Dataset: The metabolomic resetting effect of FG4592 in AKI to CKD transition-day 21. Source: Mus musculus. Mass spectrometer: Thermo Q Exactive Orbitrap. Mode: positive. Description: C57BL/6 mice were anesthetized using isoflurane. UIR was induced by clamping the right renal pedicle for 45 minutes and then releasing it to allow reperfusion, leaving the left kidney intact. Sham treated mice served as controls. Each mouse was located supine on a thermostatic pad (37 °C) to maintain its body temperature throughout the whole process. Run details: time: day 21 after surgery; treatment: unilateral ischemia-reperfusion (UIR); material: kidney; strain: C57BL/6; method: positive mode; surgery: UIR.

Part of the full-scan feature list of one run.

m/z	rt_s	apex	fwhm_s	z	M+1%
509.3	728	1.9e5	33	-	-
438.3	729	1.3e6	76	-	-
139.0	729	4.0e5	12	-	-
237.2	729	3.5e5	15	-	-
406.4	729	3.3e5	6	-	-
317.3	729	1.9e5	23	-	-
716.5	731	3.4e6	20	-	-
205.1	731	2.2e6	27	-	-
129.1	731	4.4e5	27	-	-
351.2	731	4.0e5	5	-	-
112.5	731	2.9e5	20	-	-
299.1	731	2.2e5	53	-	-
172.1	731	2.1e5	15	-	-
182.1	731	1.8e5	12	-	-
112.0	732	3.6e6	41	-	-
190.0	732	3.2e6	130	-	-
132.1	732	2.9e6	15	1	6
102.1	732	2.3e6	17	-	-
284.3	732	1.8e6	63	1	21
84.1	732	9.1e5	123	-	-
104.1	732	9.0e5	42	-	-
114.1	732	5.8e5	24	-	-
89.5	732	4.3e5	100	-	-
130.5	732	3.0e5	67	-	-
163.1	732	1.9e5	8	-	-
257.3	734	9.6e5	15	-	-
199.2	734	6.0e5	59	-	-
141.1	734	5.3e5	21	-	-
90.5	734	5.1e5	38	-	-
99.5	734	2.5e5	30	-	-
169.1	734	2.4e5	23	-	-
331.3	734	2.4e5	21	-	-
163.1	734	2.0e5	10	-	-
296.3	736	3.4e6	5	-	-
166.1	736	1.7e6	36	-	-
144.1	736	1.1e6	9	-	-
107.1	736	6.7e5	12	-	-
121.0	736	5.9e5	149	-	-
131.1	736	5.9e5	129	-	-
126.1	736	5.8e5	77	-	-
